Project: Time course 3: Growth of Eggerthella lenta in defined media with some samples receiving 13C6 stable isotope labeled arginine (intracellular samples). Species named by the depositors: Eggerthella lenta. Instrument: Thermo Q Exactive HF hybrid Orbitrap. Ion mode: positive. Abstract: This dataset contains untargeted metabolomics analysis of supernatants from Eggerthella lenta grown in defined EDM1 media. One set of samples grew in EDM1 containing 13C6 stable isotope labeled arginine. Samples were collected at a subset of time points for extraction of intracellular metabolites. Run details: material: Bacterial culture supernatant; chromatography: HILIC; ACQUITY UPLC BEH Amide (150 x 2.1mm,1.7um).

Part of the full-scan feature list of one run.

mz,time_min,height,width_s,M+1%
70.0652,11.35,2.1e5,8,-
84.0809,11.35,1.6e5,70,-
106.0493,11.35,3.1e4,12,-
165.0637,11.35,2.6e4,7,-
214.1312,11.36,8.6e4,8,-
196.1529,11.36,7.2e4,13,-
196.1210,11.36,6.1e4,5,-
220.1705,11.36,4.2e4,25,-
562.8455,11.36,3.8e4,15,-
132.1044,11.37,3.9e4,7,-
160.1162,11.37,3.8e4,7,-
166.0979,11.37,3.0e4,10,-
215.1052,11.38,1.2e5,4,-
214.0398,11.38,5.6e4,10,-
159.0262,11.38,5.2e4,7,-
650.3985,11.38,4.2e4,9,-
117.0911,11.38,3.4e4,49,-
130.9665,11.38,2.7e4,4,-
214.0603,11.40,1.2e5,20,-
78.0422,11.40,7.1e4,11,-
215.1505,11.40,4.7e4,15,-
172.0973,11.40,2.7e4,9,-
198.1769,11.42,2.4e5,19,-
196.1615,11.43,2.8e5,19,-
231.1107,11.43,1.6e5,5,-
198.1813,11.43,1.3e5,5,-
219.0481,11.43,6.3e4,93,-
213.8680,11.43,5.1e4,5,-
540.8336,11.43,4.4e4,7,-
152.0707,11.43,2.7e4,5,-
197.1682,11.44,9.3e4,31,-
462.1472,11.44,2.8e4,5,-
161.9698,11.45,3.1e4,20,-
193.1427,11.45,2.8e4,9,-
133.0790,11.45,2.5e4,4,-
88.0757,11.46,2.6e5,5,-
61.0398,11.46,2.5e5,8,-
214.0498,11.46,1.1e5,9,-
215.0354,11.46,4.7e4,14,-
157.1336,11.46,3.5e4,14,-
150.0915,11.46,3.3e4,11,-
170.1174,11.46,2.5e4,3,-
214.1191,11.49,9.9e4,7,-
214.2100,11.49,6.4e4,13,-
215.0774,11.50,5.5e4,7,-
140.1072,11.50,3.0e4,26,-
214.1156,11.51,1.5e5,6,-
196.1805,11.51,1.3e5,5,-
214.1363,11.51,7.1e4,5,-
214.0402,11.51,7.1e4,15,-
198.1961,11.51,5.1e4,4,-
536.1661,11.51,2.9e4,4,-
108.0445,11.51,2.6e4,9,-
158.0352,11.52,4.3e4,5,-
216.0741,11.53,8.2e4,5,-
78.0422,11.53,6.0e4,4,-
214.1418,11.55,8.8e4,4,-
88.0757,11.56,2.7e5,10,-
101.0791,11.56,1.8e5,20,-
228.2322,11.56,4.7e4,18,-
196.1217,11.56,4.6e4,5,-
160.0971,11.56,4.6e4,8,-
218.0844,11.56,4.5e4,12,-
103.0543,11.56,3.3e4,6,-
106.0497,11.56,2.9e4,4,-
159.0265,11.57,7.7e4,6,-
199.9753,11.57,4.6e4,8,-
146.1370,11.57,3.2e4,30,-
61.0398,11.58,2.6e5,7,-
214.0671,11.58,2.4e5,15,-
214.0569,11.58,8.8e4,3,-
119.0856,11.58,7.7e4,20,-
87.0917,11.59,1.8e5,17,-
197.1679,11.59,9.1e4,10,-
214.1259,11.59,8.9e4,22,-
214.2119,11.59,5.8e4,3,-
130.0864,11.61,2.6e5,18,-
70.0652,11.61,2.4e5,4,-
231.1300,11.61,8.9e4,8,-
73.0890,11.61,4.6e4,13,-
124.0395,11.61,3.3e4,16,-
220.1702,11.61,3.0e4,4,-
75.0553,11.61,2.8e4,7,-
198.1813,11.62,1.5e5,9,-
216.0808,11.62,1.4e5,18,-
195.1223,11.62,5.8e4,10,-
196.1513,11.62,4.5e4,5,-
182.1905,11.62,2.5e4,5,-
214.1191,11.65,1.0e5,8,-
518.3177,11.65,3.7e4,12,-
88.0758,11.66,2.7e5,7,-
70.0652,11.66,2.2e5,12,-
198.1768,11.66,2.1e5,5,-
84.0445,11.66,1.8e5,45,-
72.0445,11.66,3.6e4,11,-
87.0441,11.66,3.4e4,36,-
562.8461,11.66,3.4e4,5,-
140.0821,11.66,3.3e4,22,-
196.1560,11.67,8.3e4,9,-
214.0431,11.67,7.2e4,8,-
